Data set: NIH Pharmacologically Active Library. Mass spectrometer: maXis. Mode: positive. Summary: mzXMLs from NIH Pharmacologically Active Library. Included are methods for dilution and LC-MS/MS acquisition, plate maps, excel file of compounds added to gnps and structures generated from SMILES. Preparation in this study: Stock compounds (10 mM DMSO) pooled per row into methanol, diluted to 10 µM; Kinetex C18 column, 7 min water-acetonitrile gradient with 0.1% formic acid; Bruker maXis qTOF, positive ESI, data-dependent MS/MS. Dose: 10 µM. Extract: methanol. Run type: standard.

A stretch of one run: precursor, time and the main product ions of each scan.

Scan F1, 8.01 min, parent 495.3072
#mass, Intensity
125.0881, 573
150.9678, 707
158.0953, 539
269.1357, 786
297.1632, 528
307.8139, 550
335.1683, 573
381.2639, 920
493.3452, 730
493.3762, 999

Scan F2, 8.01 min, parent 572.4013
#mass, Intensity
175.1107, 384
202.1217, 692
220.1336, 328
248.1291, 999
266.1393, 411
288.1207, 307
400.2481, 696
460.2669, 729
512.3693, 698
513.3768, 299

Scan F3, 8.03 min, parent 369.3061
#mass, Intensity
99.0452, 999
105.9936, 83
127.0400, 853
128.0432, 163
130.9996, 74
145.0480, 74
158.8044, 65
175.1539, 72
229.0982, 65
315.2084, 62

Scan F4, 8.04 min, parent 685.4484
#mass, Intensity
137.0243, 80
137.1035, 85
302.0207, 83
320.1855, 85
464.0327, 93
517.3278, 83
648.8594, 97
683.3895, 108
683.4355, 86
685.4429, 999

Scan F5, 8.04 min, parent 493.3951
#mass, Intensity
121.0653, 304
167.0686, 999
204.0824, 348
211.0327, 304
220.1400, 385
260.7885, 323
320.1997, 341
381.2717, 664
427.3712, 329
491.3296, 366

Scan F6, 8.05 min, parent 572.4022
#mass, Intensity
174.1270, 299
175.1119, 511
202.1231, 938
248.1284, 999
266.1391, 448
288.1206, 378
400.2451, 604
460.2664, 677
512.3721, 636
513.3716, 270

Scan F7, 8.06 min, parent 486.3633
#mass, Intensity
62.8954, 41
133.1060, 53
233.2226, 47
262.1039, 279
263.1034, 76
374.2300, 599
375.2300, 186
376.2343, 48
483.2902, 61
486.3562, 999

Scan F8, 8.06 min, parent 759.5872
#mass, Intensity
302.1452, 354
336.1566, 264
391.2838, 999
392.2805, 309
429.2906, 273
481.2860, 394
516.3820, 363
535.6028, 318
757.4964, 667
759.5812, 475

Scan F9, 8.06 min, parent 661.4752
#mass, Intensity
225.0776, 999
377.1908, 366
437.2133, 284
439.1978, 349
549.3411, 745
601.4482, 496
602.4413, 264
658.4290, 304
659.4362, 533
659.4903, 414

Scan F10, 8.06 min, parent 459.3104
#mass, Intensity
95.0503, 101
141.0101, 142
147.1142, 72
159.0190, 129
235.0517, 999
236.0552, 193
291.1149, 731
292.1182, 178
347.1742, 483
348.1848, 179

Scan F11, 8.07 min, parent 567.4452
#mass, Intensity
108.0802, 999
109.0764, 405
119.0502, 463
172.9696, 497
266.1369, 632
302.0433, 719
304.0423, 584
343.1515, 396
414.1716, 907
526.2803, 381

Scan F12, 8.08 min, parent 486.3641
#mass, Intensity
244.0940, 72
262.1055, 277
265.0653, 44
321.1292, 74
350.3447, 41
374.2289, 999
375.2328, 321
376.2386, 53
377.1795, 48
483.2990, 44

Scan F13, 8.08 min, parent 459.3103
#mass, Intensity
95.0495, 104
141.0088, 139
147.1177, 170
159.0185, 88
235.0505, 999
236.0577, 123
291.1161, 673
292.1157, 218
347.1774, 490
348.1801, 169

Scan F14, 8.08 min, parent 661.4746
#mass, Intensity
133.0644, 341
179.0713, 297
207.0615, 230
208.0629, 248
225.0755, 999
377.1926, 232
489.3217, 287
549.3426, 287
601.4449, 537
658.4998, 316

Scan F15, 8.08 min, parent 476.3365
#mass, Intensity
147.1150, 179
159.0209, 166
235.0499, 767
235.9202, 128
291.1140, 986
347.1770, 999
348.1802, 435
474.3465, 135
474.3758, 122
476.3343, 225

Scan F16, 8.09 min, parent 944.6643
#mass, Intensity
141.1434, 95
184.8943, 98
283.9834, 90
374.2314, 173
375.2265, 117
481.2916, 123
482.7734, 90
483.2793, 145
486.3540, 999
487.3444, 283

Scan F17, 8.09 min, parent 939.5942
#mass, Intensity
269.2347, 227
302.1865, 237
314.3783, 258
321.1475, 319
481.2819, 829
482.3712, 232
486.3523, 999
599.3207, 319
787.5295, 252
850.0908, 232

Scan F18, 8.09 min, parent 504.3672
#mass, Intensity
144.1480, 246
182.2036, 260
235.0542, 298
265.0630, 921
317.1440, 324
321.1251, 290
377.1881, 999
378.8958, 260
433.2476, 329
447.9255, 246

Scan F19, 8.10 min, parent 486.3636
#mass, Intensity
121.0982, 121
189.0303, 186
261.0663, 123
262.1058, 352
263.1082, 241
265.0640, 733
321.1254, 205
374.2277, 999
375.2360, 373
377.1833, 385

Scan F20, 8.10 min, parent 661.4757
#mass, Intensity
161.0601, 290
179.0699, 265
189.0524, 218
207.0678, 337
225.0760, 999
377.1897, 328
489.3187, 519
549.3372, 237
601.4413, 562
602.4403, 230

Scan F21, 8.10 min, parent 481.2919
#mass, Intensity
109.0290, 279
148.1129, 301
149.0975, 285
176.1110, 403
177.1125, 269
199.1281, 279
204.0961, 344
209.1196, 258
213.1481, 285
481.2861, 999

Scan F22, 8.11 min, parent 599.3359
#mass, Intensity
109.0768, 640
151.1192, 628
328.1541, 768
331.2005, 615
340.3690, 704
342.2185, 628
421.2452, 679
448.3671, 653
582.3495, 999
597.3346, 628

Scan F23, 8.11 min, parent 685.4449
#mass, Intensity
108.0999, 645
225.0399, 645
257.1845, 733
269.1672, 683
308.1487, 721
400.9831, 910
417.2840, 695
471.3054, 620
477.3494, 999
683.4375, 670

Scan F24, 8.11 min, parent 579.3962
#mass, Intensity
158.9558, 677
159.9850, 466
161.0542, 457
171.0867, 457
289.1512, 542
409.1563, 999
465.2354, 542
466.2430, 576
576.3909, 754
577.3658, 533

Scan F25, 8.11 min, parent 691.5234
#mass, Intensity
182.0770, 999
184.8889, 652
193.0415, 808
337.1235, 744
520.3138, 475
577.3753, 737
580.4164, 524
632.4473, 638
634.4443, 730
689.4839, 808

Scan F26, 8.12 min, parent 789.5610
#mass, Intensity
207.1023, 631
235.0964, 586
279.0859, 999
297.0952, 403
505.2753, 410
617.3957, 739
729.5199, 732
786.5754, 482
787.0280, 586
787.5718, 368

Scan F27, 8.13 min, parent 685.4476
#mass, Intensity
122.0951, 593
129.9898, 514
226.9578, 485
299.0733, 534
359.0295, 524
429.0881, 643
441.2773, 554
477.3162, 999
542.5423, 494
683.4031, 564

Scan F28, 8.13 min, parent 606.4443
#mass, Intensity
149.0939, 212
189.1285, 253
217.1240, 622
235.1325, 273
236.1378, 223
258.1523, 361
276.1584, 999
322.1658, 456
336.1808, 719
434.2835, 359

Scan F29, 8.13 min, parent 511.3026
#mass, Intensity
107.9675, 726
128.9549, 681
158.9847, 681
184.9593, 802
208.8837, 818
225.1175, 741
256.2629, 696
285.8239, 999
313.2178, 726
457.2737, 772

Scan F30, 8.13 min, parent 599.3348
#mass, Intensity
129.9921, 847
197.9699, 762
421.1022, 728
431.2465, 745
497.2760, 728
556.6517, 863
559.3955, 728
581.5677, 796
584.3549, 999
597.3792, 728

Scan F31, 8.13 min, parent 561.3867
#mass, Intensity
122.9909, 382
124.0815, 342
129.9898, 349
165.0594, 329
209.1196, 349
237.1054, 670
278.2003, 342
303.1763, 349
557.8638, 375
561.3830, 999

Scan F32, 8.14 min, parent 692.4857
#mass, Intensity
193.0485, 332
228.0912, 320
450.2869, 421
467.2739, 273
580.3787, 429
611.4567, 402
632.4404, 671
633.4424, 484
690.4948, 297
692.4846, 999

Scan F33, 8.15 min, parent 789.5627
#mass, Intensity
205.0861, 683
235.0945, 549
279.0844, 999
297.0973, 652
617.3994, 793
729.5259, 648
730.5298, 576
786.5358, 743
787.0425, 904
787.5746, 561

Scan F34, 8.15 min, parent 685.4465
#mass, Intensity
221.0805, 763
265.1092, 763
266.9205, 791
377.2466, 791
478.3197, 874
567.3409, 846
577.3763, 985
670.4828, 929
682.7842, 901
683.4134, 999

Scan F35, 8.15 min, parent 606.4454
#mass, Intensity
65.0137, 289
107.1480, 294
148.1060, 455
217.1127, 328
258.1541, 999
276.1562, 563
322.1673, 475
336.1847, 372
434.2932, 524
494.3042, 397

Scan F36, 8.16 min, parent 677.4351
#mass, Intensity
149.1361, 874
189.0937, 561
261.0753, 711
279.0857, 966
297.0909, 633
313.1587, 568
505.2828, 666
617.4010, 646
674.4474, 796
675.4570, 999

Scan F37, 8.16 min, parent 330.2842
#mass, Intensity
156.0799, 271
160.0857, 323
208.9182, 292
230.1532, 533
253.1690, 297
300.2388, 241
314.2488, 697
315.2563, 440
320.2808, 256
330.2824, 999

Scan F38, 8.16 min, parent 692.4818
#mass, Intensity
182.0799, 557
184.8819, 304
211.0483, 353
467.2555, 392
577.3765, 999
632.4504, 364
689.4897, 679
689.5096, 706
690.5051, 739
692.4899, 894

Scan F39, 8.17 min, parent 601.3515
#mass, Intensity
181.9723, 694
217.1199, 638
247.1628, 652
253.0676, 652
276.1604, 638
444.9011, 652
452.7945, 943
598.4538, 999
599.3382, 860
599.8325, 652

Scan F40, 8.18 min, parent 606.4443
#mass, Intensity
189.1267, 602
217.1225, 623
235.1351, 477
258.1487, 685
276.1591, 819
336.1861, 669
364.1800, 539
434.2952, 799
494.3076, 489
606.4369, 999

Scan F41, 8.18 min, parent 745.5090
#mass, Intensity
205.0825, 451
249.1606, 440
251.0883, 659
379.2144, 364
491.3526, 336
513.3304, 324
685.4728, 683
686.4563, 360
742.4861, 356
745.4990, 999

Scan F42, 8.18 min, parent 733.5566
#mass, Intensity
122.0920, 866
124.1059, 949
163.0379, 833
190.1708, 999
219.1788, 766
226.9445, 883
323.8561, 833
384.2563, 816
588.4852, 849
648.0974, 783

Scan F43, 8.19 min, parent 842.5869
#mass, Intensity
328.1578, 247
346.1610, 609
360.3199, 267
509.3113, 241
558.2947, 213
670.4254, 348
722.5137, 236
782.5060, 230
784.5873, 208
842.5749, 999

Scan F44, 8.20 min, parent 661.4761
#mass, Intensity
165.0518, 308
223.1420, 545
225.0746, 999
269.1502, 491
353.2063, 299
599.4399, 613
600.4431, 320
601.4444, 489
658.5023, 308
659.4738, 469

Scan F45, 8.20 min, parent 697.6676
#mass, Intensity
149.0369, 76
254.2881, 87
311.2906, 186
339.2903, 78
360.3232, 999
361.3289, 217
410.2074, 94
591.4119, 81
676.4663, 79
694.4623, 85

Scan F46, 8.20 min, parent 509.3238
#mass, Intensity
146.1138, 527
169.9950, 538
171.0554, 582
201.1384, 538
218.0811, 494
346.8325, 582
382.7013, 593
451.0598, 571
506.3452, 812
507.3125, 999

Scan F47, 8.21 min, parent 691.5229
#mass, Intensity
117.0906, 78
221.0805, 74
353.1324, 105
449.3031, 71
577.3683, 209
632.4658, 94
634.4642, 122
688.4533, 97
689.5135, 999
689.9568, 74

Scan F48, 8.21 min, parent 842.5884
#mass, Intensity
88.8880, 536
123.0704, 554
263.2749, 500
300.1576, 999
346.1647, 627
505.4361, 509
509.3232, 590
670.4395, 599
782.5330, 599
839.0360, 527

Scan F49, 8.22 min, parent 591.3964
#mass, Intensity
150.0642, 256
165.0458, 232
179.1084, 240
211.0571, 256
267.1208, 272
479.2614, 999
481.2788, 398
531.3577, 251
535.3177, 398
589.4052, 433

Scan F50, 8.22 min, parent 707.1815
#mass, Intensity
225.0416, 766
269.9906, 459
276.1595, 516
283.0435, 467
285.0027, 540
304.1553, 999
356.0618, 500
357.0604, 644
361.0253, 475
705.4693, 902

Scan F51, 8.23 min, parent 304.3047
#mass, Intensity
91.0529, 906
158.1008, 980
162.0535, 980
176.1481, 999
180.8599, 906
198.1045, 906
201.1527, 833
208.9356, 869
224.9613, 833
302.2346, 962

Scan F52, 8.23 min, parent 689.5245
#mass, Intensity
227.0659, 548
362.0410, 604
368.2058, 548
498.3408, 548
577.3770, 797
579.3857, 620
610.4486, 491
686.4272, 999
687.4231, 934
687.4604, 733

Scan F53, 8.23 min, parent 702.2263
#mass, Intensity
149.0383, 559
207.0276, 776
223.0606, 999
225.0400, 577
283.0396, 552
299.0589, 577
355.0689, 819
356.0630, 658
359.0274, 658
360.0234, 714

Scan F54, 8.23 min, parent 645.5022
#mass, Intensity
140.1449, 531
158.0976, 558
174.0753, 540
251.0961, 477
353.2599, 486
474.3525, 459
561.3657, 531
627.9444, 468
629.3217, 549
643.4986, 999

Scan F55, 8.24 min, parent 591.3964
#mass, Intensity
139.0758, 227
165.0572, 313
193.0489, 262
195.0639, 336
211.0565, 220
213.0756, 341
229.0663, 253
369.1490, 271
479.2656, 999
481.2776, 306

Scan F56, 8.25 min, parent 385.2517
#mass, Intensity
102.0127, 981
103.0129, 294
118.9763, 266
143.9712, 312
160.9956, 687
184.1214, 364
249.2987, 370
264.1707, 294
273.1206, 999
275.1239, 289

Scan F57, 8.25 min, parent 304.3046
#mass, Intensity
106.0632, 291
115.0431, 348
151.0216, 405
173.1105, 303
179.9111, 316
193.9721, 329
198.9347, 341
212.2368, 999
222.0912, 322
233.1647, 303

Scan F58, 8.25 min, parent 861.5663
#mass, Intensity
163.1122, 450
219.1810, 352
305.1717, 301
415.1767, 999
416.1817, 358
471.2361, 532
527.3000, 717
528.3036, 350
800.5032, 315
861.5535, 280

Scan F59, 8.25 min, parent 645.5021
#mass, Intensity
177.0889, 999
299.2011, 505
307.1089, 494
316.1877, 463
479.3030, 505
487.7847, 557
499.6764, 589
642.4102, 473
643.4597, 631
643.5601, 505

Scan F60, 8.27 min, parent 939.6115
#mass, Intensity
219.1721, 999
301.1785, 288
421.2520, 174
583.3612, 220
584.3657, 193
632.3931, 193
639.4185, 183
640.4254, 199
661.4099, 521
937.5776, 444

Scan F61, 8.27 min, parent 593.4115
#mass, Intensity
149.0576, 296
169.0857, 236
195.0643, 394
211.0547, 379
213.0751, 660
421.2552, 316
479.2684, 314
481.2681, 620
533.3721, 349
591.3788, 999

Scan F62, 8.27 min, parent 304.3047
#mass, Intensity
91.0547, 438
172.8199, 339
183.0938, 358
194.9653, 314
203.1251, 284
205.1441, 284
212.2392, 999
220.1053, 358
224.9585, 290
301.8785, 345

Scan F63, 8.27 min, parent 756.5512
#mass, Intensity
247.1381, 175
274.1384, 246
302.1385, 227
320.1477, 401
420.1639, 196
644.4109, 251
696.5122, 239
697.5215, 177
753.5179, 172
756.5425, 999

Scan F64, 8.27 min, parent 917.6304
#mass, Intensity
149.0549, 306
163.1094, 420
231.0996, 318
250.1226, 294
259.1675, 624
260.1735, 298
415.1702, 999
416.1680, 326
471.2377, 571
527.2996, 828

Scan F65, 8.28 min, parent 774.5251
#mass, Intensity
219.1801, 712
249.1116, 486
288.1541, 524
334.1632, 540
335.1731, 529
459.2726, 513
602.3648, 524
714.4913, 999
716.4987, 545
772.5016, 891

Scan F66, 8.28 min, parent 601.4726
#mass, Intensity
98.9827, 799
129.0681, 427
176.1561, 454
199.0891, 409
267.1405, 481
276.1714, 418
322.1711, 663
328.1684, 999
429.4840, 472
493.2858, 427

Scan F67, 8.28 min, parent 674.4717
#mass, Intensity
164.1098, 453
239.0908, 520
321.3098, 380
335.2151, 999
338.3398, 879
339.3441, 458
391.2774, 401
421.2438, 458
422.2700, 385
477.3264, 468

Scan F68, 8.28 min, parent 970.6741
#mass, Intensity
283.1655, 620
302.1898, 632
307.1928, 620
339.0232, 609
345.1819, 999
354.1824, 632
362.9317, 747
418.1850, 597
862.4956, 620
910.6463, 976

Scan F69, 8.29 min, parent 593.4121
#mass, Intensity
149.0575, 378
167.0708, 516
177.0526, 388
195.0671, 692
213.0778, 999
214.0790, 257
421.2527, 342
481.2744, 289
533.3776, 274
591.3784, 570

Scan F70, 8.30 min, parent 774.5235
#mass, Intensity
219.1738, 776
277.1070, 459
306.1710, 407
334.1680, 530
430.2256, 435
490.2452, 654
602.3697, 398
714.4944, 582
772.4976, 687
774.5141, 999

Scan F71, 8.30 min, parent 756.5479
#mass, Intensity
228.1321, 145
292.1566, 187
299.0601, 147
320.1505, 425
360.1455, 156
472.2776, 211
584.3967, 295
641.9069, 150
644.4219, 147
756.5412, 999

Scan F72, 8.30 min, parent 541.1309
#mass, Intensity
149.0421, 398
161.1353, 428
184.0027, 330
184.8839, 323
261.9435, 346
263.1690, 398
282.2956, 451
346.9742, 323
427.3299, 346
541.1260, 999

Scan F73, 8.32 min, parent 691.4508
#mass, Intensity
205.0858, 682
223.0948, 167
233.0826, 295
251.0910, 999
269.1018, 209
325.1656, 147
519.2974, 270
631.4174, 225
688.4793, 143
689.4957, 326

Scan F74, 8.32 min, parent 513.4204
#mass, Intensity
107.9699, 799
135.1182, 899
159.1092, 783
171.1158, 916
181.0531, 816
215.7865, 999
233.7915, 849
300.1352, 799
363.7997, 916
429.2991, 799

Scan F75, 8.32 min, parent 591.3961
#mass, Intensity
195.0632, 376
211.0566, 425
213.0751, 362
419.2405, 446
421.2490, 358
479.2678, 999
480.2738, 813
481.2698, 411
533.3872, 336
589.3788, 345

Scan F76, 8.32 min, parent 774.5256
#mass, Intensity
219.1723, 999
242.1515, 954
243.1392, 685
306.1603, 691
316.1420, 711
334.1697, 698
542.3497, 659
714.5076, 806
771.5176, 685
772.4940, 608

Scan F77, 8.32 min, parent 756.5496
#mass, Intensity
246.1506, 496
274.1359, 530
284.1280, 570
299.0655, 664
320.1532, 557
472.2733, 999
585.4066, 483
644.4225, 885
696.5231, 885
697.5157, 550

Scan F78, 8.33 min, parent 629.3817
#mass, Intensity
191.8052, 766
229.0200, 766
305.2217, 832
330.1916, 766
341.3715, 899
349.2024, 949
361.1826, 816
463.2863, 999
626.4257, 799
627.4769, 783

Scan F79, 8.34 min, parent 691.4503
#mass, Intensity
187.0771, 349
205.0844, 574
223.0983, 221
233.0814, 747
251.0917, 999
269.1025, 529
519.2907, 251
631.4216, 400
688.4705, 269
689.4891, 387

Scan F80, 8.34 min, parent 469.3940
#mass, Intensity
104.9818, 72
179.1753, 67
340.3259, 80
344.7166, 67
368.2409, 71
411.3018, 64
413.9782, 68
466.3530, 66
467.4217, 71
469.3876, 999

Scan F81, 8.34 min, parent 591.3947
#mass, Intensity
137.0639, 631
211.0637, 900
418.2319, 503
419.2415, 503
474.2931, 510
479.2582, 645
549.4216, 439
588.4097, 567
589.4000, 950
589.4437, 999

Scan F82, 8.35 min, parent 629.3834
#mass, Intensity
223.0981, 651
236.9794, 695
290.6940, 666
314.2022, 623
422.3132, 637
537.4471, 666
563.3601, 637
626.3724, 927
626.4184, 956
627.4390, 999

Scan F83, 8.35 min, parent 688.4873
#mass, Intensity
187.0770, 408
205.0880, 609
223.0990, 282
233.0803, 766
251.0920, 999
269.1039, 762
519.2921, 298
631.4199, 736
632.4207, 257
686.4467, 356

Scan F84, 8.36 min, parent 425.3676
#mass, Intensity
257.2522, 128
261.1454, 137
297.1394, 119
375.2093, 123
375.2594, 126
390.8713, 119
391.2642, 313
407.2989, 553
408.2988, 252
423.3263, 999

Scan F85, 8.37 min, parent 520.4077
#mass, Intensity
121.1039, 140
149.0958, 120
181.1235, 148
190.1243, 165
191.1073, 220
250.1435, 999
278.1411, 221
296.1532, 202
408.2836, 104
518.3842, 115

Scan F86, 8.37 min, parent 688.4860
#mass, Intensity
187.0760, 357
205.0865, 469
215.0699, 351
251.0914, 999
269.0995, 797
308.1492, 370
516.3312, 314
631.4160, 485
632.4171, 342
688.4758, 905

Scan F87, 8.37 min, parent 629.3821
#mass, Intensity
135.1275, 104
204.1024, 170
268.0280, 106
268.9868, 140
388.7062, 92
390.2617, 103
407.2069, 94
602.8797, 103
627.4197, 171
629.3765, 999

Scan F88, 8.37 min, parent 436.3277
#mass, Intensity
313.1905, 139
324.1956, 220
351.2175, 396
364.2339, 139
365.2388, 212
380.2575, 999
381.2548, 319
382.2735, 156
406.2704, 464
420.2871, 740

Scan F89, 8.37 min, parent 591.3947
#mass, Intensity
165.0545, 999
211.0549, 796
419.2360, 592
475.3008, 708
479.2537, 679
491.2375, 572
531.3616, 834
532.3763, 572
589.3983, 737
589.4302, 611

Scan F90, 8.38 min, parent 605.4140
#mass, Intensity
197.0804, 485
225.0770, 999
226.0817, 572
321.1321, 510
355.0748, 507
493.2739, 911
494.2809, 686
495.2679, 489
545.3878, 594
603.4046, 492

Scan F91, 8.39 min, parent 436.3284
#mass, Intensity
324.1957, 293
351.2152, 523
365.2311, 384
378.2394, 325
380.2561, 999
381.2550, 387
406.2707, 361
407.2743, 328
420.2905, 559
421.2980, 429

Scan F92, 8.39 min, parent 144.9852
#mass, Intensity
96.0407, 480
98.1154, 519
103.9562, 539
104.0458, 470
105.9547, 519
121.8439, 441
121.9644, 842
123.9641, 460
126.0717, 480
131.9601, 999

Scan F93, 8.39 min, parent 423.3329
#mass, Intensity
199.1033, 83
201.1559, 96
221.1935, 85
280.9397, 81
365.2454, 124
391.2519, 110
394.2802, 110
407.2866, 247
408.2998, 217
423.3277, 999

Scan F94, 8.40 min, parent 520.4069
#mass, Intensity
149.0954, 267
150.1025, 156
163.1095, 164
190.1244, 182
191.1100, 210
232.1306, 247
250.1428, 999
251.1515, 186
278.1377, 330
408.2748, 204

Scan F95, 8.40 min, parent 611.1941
#mass, Intensity
147.0662, 717
149.0490, 543
221.0838, 501
239.0931, 452
267.0007, 522
281.0480, 435
285.0143, 999
299.0611, 640
355.0700, 961
356.0649, 418

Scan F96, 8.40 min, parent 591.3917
#mass, Intensity
75.0422, 480
115.0731, 393
141.0584, 433
193.0383, 448
307.1056, 385
404.3563, 472
531.3761, 795
532.3624, 448
589.4204, 779
591.3842, 999

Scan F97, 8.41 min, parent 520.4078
#mass, Intensity
148.1130, 190
149.0953, 544
163.1134, 277
190.1213, 233
191.1070, 334
208.1331, 265
232.1368, 203
250.1431, 999
278.1394, 279
296.1491, 261

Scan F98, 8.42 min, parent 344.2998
#mass, Intensity
174.0867, 98
174.1307, 86
202.1179, 68
220.8265, 56
230.1521, 118
314.2448, 256
315.2531, 83
328.2623, 999
329.2677, 363
330.2718, 83

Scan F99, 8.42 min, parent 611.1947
#mass, Intensity
149.0472, 545
221.0861, 429
225.0458, 404
267.0000, 386
281.0495, 620
285.0111, 999
286.0099, 371
299.0566, 376
355.0702, 741
356.0696, 366

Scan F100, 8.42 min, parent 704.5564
#mass, Intensity
122.0978, 710
189.1317, 467
190.1201, 943
226.9522, 522
286.1405, 999
304.1582, 811
322.1649, 902
323.1661, 533
350.1567, 563
462.2893, 827

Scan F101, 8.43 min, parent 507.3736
#mass, Intensity
166.1201, 208
184.8876, 314
283.1624, 200
316.7861, 179
321.1262, 204
393.2237, 212
395.2391, 281
470.4123, 216
500.8339, 184
505.3346, 999

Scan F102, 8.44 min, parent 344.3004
#mass, Intensity
216.1375, 106
230.1508, 91
244.1650, 135
245.1786, 142
276.8417, 79
288.2281, 105
289.9582, 84
314.2477, 224
328.2617, 999
329.2696, 583

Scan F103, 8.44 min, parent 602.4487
#mass, Intensity
133.0645, 273
161.0605, 369
179.0709, 404
189.0543, 250
207.0647, 430
225.0764, 999
433.2598, 300
493.2785, 230
545.3805, 578
546.3815, 126

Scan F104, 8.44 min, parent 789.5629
#mass, Intensity
261.0798, 493
279.0881, 590
282.1508, 293
297.0987, 297
346.1606, 228
505.2852, 221
786.5132, 457
787.5281, 238
787.5981, 278
789.5554, 999

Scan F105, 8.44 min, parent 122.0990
#mass, Intensity
55.0395, 119
70.0672, 137
94.0655, 158
106.0651, 750
107.0733, 999
108.0754, 123
118.0665, 137
122.0992, 287

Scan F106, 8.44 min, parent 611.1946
#mass, Intensity
147.0632, 352
221.0848, 310
239.0949, 424
266.9992, 404
268.0005, 352
281.0543, 462
285.0071, 605
355.0716, 999
356.0728, 450
400.9855, 380

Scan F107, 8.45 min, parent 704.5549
#mass, Intensity
190.1201, 604
245.1198, 532
276.1573, 512
286.1463, 999
304.1519, 761
322.1669, 806
350.1576, 536
435.2944, 391
462.2862, 572
546.4172, 399

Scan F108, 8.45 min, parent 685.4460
#mass, Intensity
167.0524, 505
221.0842, 530
243.1250, 524
262.1468, 707
266.9962, 493
308.1502, 993
335.2245, 664
628.4548, 999
683.4461, 578
683.4981, 524

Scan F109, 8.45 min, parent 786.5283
#mass, Intensity
233.0816, 554
254.1541, 608
279.0881, 999
297.0965, 590
300.1592, 790
346.1581, 827
442.2037, 559
505.2815, 545
614.3701, 731
674.4573, 935

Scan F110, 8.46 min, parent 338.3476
#mass, Intensity
91.0562, 999
100.0782, 529
107.0864, 548
109.0996, 764
111.1112, 519
176.9764, 548
186.0905, 480
276.9314, 500
284.3001, 548
336.2448, 509

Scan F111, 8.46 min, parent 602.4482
#mass, Intensity
161.0609, 238
179.0723, 395
207.0654, 336
225.0769, 999
433.2594, 195
490.3134, 209
493.2810, 326
545.3760, 269
600.4191, 214
602.4416, 757

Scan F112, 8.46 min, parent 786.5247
#mass, Intensity
205.0892, 270
233.0870, 214
272.1624, 212
279.0840, 420
282.1500, 273
297.0984, 244
300.1604, 246
346.1646, 303
726.4952, 312
786.5159, 999

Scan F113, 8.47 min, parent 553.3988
#mass, Intensity
185.8896, 125
299.1675, 130
301.1778, 177
369.2171, 154
466.2655, 139
550.6217, 168
550.7764, 125
551.3660, 149
551.4252, 146
553.3929, 999

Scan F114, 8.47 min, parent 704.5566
#mass, Intensity
190.1226, 975
263.1249, 594
286.1460, 725
304.1550, 807
322.1659, 999
323.1764, 495
350.1584, 467
434.2925, 516
702.4388, 463
702.4589, 475

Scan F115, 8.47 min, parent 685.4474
#mass, Intensity
147.0652, 771
262.1419, 552
290.1415, 771
335.2116, 999
359.0312, 657
404.2049, 571
486.3540, 600
516.3213, 676
576.3524, 837
628.4538, 685

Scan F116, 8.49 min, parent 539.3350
#mass, Intensity
191.1526, 82
382.0450, 83
385.1596, 119
441.2159, 487
442.2190, 80
497.2784, 999
498.2819, 562
499.2881, 94
537.3470, 100
537.4117, 87

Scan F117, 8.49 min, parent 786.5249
#mass, Intensity
254.1484, 164
272.1682, 153
279.0891, 241
297.0968, 152
300.1638, 309
346.1633, 323
614.3713, 210
666.4694, 162
726.4981, 207
786.5150, 999

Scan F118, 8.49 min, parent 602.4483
#mass, Intensity
107.0482, 329
161.0607, 326
179.0704, 319
207.0648, 517
225.0745, 999
490.3118, 450
491.3155, 411
493.2802, 397
545.3842, 340
600.4271, 415
